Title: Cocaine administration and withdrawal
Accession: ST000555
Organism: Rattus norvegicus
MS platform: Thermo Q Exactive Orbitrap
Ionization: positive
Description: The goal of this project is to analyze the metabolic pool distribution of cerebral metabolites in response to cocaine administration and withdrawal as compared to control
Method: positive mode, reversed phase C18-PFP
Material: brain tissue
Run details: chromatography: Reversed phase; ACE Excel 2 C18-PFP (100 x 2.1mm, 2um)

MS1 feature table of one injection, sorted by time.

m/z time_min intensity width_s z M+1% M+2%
279.2 6.01 5.0e4 7 - - -
242.8 6.01 4.8e4 3 - - -
249.2 6.01 4.4e4 3 - - -
262.9 6.01 4.2e4 3 - - -
260.8 6.01 4.2e4 3 - - -
274.9 6.01 4.1e4 2 - - -
356.9 6.01 3.6e4 5 - - -
382.8 6.01 3.6e4 3 - - -
302.7 6.01 3.5e4 3 - - -
129.1 6.01 3.2e4 5 - - -
538.4 6.01 3.1e4 2 - - -
274.2 6.01 4.1e4 6 - - -
256.1 6.01 3.2e4 6 - - -
386.9 6.01 3.0e4 3 - - -
376.1 6.02 4.9e4 17 - - -
614.3 6.03 3.8e4 7 - - -
287.1 6.03 3.0e4 7 - - -
409.1 6.05 1.0e5 2 - - -
486.4 6.05 4.8e4 3 - - -
288.2 6.05 4.7e4 3 - - -
728.2 6.05 4.3e4 4 - - -
595.4 6.07 3.6e4 13 - - -
282.1 6.08 5.3e4 7 - - -
532.1 6.09 9.5e4 3 1 39 -
268.8 6.09 7.4e4 11 - - -
602.4 6.09 4.9e4 16 1 61 -
610.3 6.09 1.2e5 16 - - -
903.6 6.09 4.9e4 8 - - -
686.1 6.09 3.6e4 7 - - -
637.3 6.10 1.1e5 10 - - -
876.5 6.10 6.4e4 14 - - -
393.2 6.10 5.0e4 3 - - -
414.1 6.10 4.3e4 4 - - -
412.9 6.10 4.3e4 4 - - -
415.1 6.10 3.5e4 4 - - -
693.9 6.10 3.1e4 3 - - -
609.4 6.11 1.0e5 16 - - -
410.9 6.11 8.4e4 3 1 44 -
593.5 6.11 3.3e4 6 - - -
663.3 6.11 3.2e4 4 - - -
604.3 6.13 5.5e4 8 - - -
268.2 6.13 5.2e4 2 - - -
419.1 6.13 3.7e4 9 - - -
315.0 6.13 3.2e4 10 - - -
929.5 6.13 3.1e4 5 - - -
606.3 6.14 5.4e4 16 - - -
881.8 6.14 4.8e4 6 1 75 29
658.2 6.16 8.0e4 4 1 43 -
101.2 6.17 8.8e4 10 - - -
234.0 6.17 4.4e4 23 - - -
537.4 6.17 3.4e4 6 - - -
423.1 6.17 4.4e4 4 - - -
684.1 6.19 4.6e4 4 1 63 -
254.8 6.20 5.3e4 12 - - -
300.2 6.20 5.2e4 7 - - -
282.2 6.20 6.7e4 4 - - -
612.3 6.20 5.4e4 7 - - -
237.1 6.20 3.2e4 24 - - -
638.2 6.21 1.3e5 4 1 43 -
642.1 6.21 1.2e5 7 1 55 24
251.1 6.21 6.2e4 20 - - -
641.6 6.21 6.1e4 10 - - -
314.2 6.21 5.5e4 13 - - -
635.6 6.21 5.3e4 4 - - -
300.9 6.21 3.5e4 4 - - -
450.3 6.21 3.4e4 8 - - -
698.2 6.21 3.3e4 4 - - -
598.3 6.21 3.2e4 14 - - -
256.0 6.21 3.2e4 10 - - -
268.7 6.23 1.1e5 18 - - -
155.1 6.23 7.9e4 13 - - -
266.0 6.24 3.2e4 10 - - -
288.9 6.25 3.7e4 9 - - -
254.1 6.25 3.1e4 13 - - -
198.9 6.26 1.4e5 9 - - -
208.8 6.26 7.3e4 3 - - -
212.1 6.26 5.6e4 11 - - -
200.1 6.26 4.5e4 11 - - -
172.3 6.26 9.2e4 3 - - -
174.1 6.26 5.5e4 6 - - -
176.1 6.26 5.0e4 3 - - -
210.9 6.26 3.7e4 27 - - -
165.0 6.27 1.1e5 25 - - -
198.1 6.27 1.0e5 9 - - -
200.9 6.27 8.2e4 7 - - -
212.8 6.27 7.8e4 11 - - -
216.2 6.27 5.6e4 8 - - -
221.2 6.27 4.7e4 13 - - -
253.1 6.27 3.5e4 10 - - -
96.2 6.28 7.7e4 3 - - -
218.1 6.28 3.5e4 18 - - -
296.9 6.28 3.1e4 6 - - -
246.1 6.28 3.1e4 9 - - -
220.1 6.29 4.9e4 10 - - -
164.1 6.30 9.5e4 25 - - -
194.0 6.30 7.2e4 18 - - -
202.1 6.30 3.8e4 26 - - -
295.0 6.30 5.3e4 5 - - -
95.6 6.39 3.1e4 9 - - -
209.8 6.43 9.4e4 31 - - -
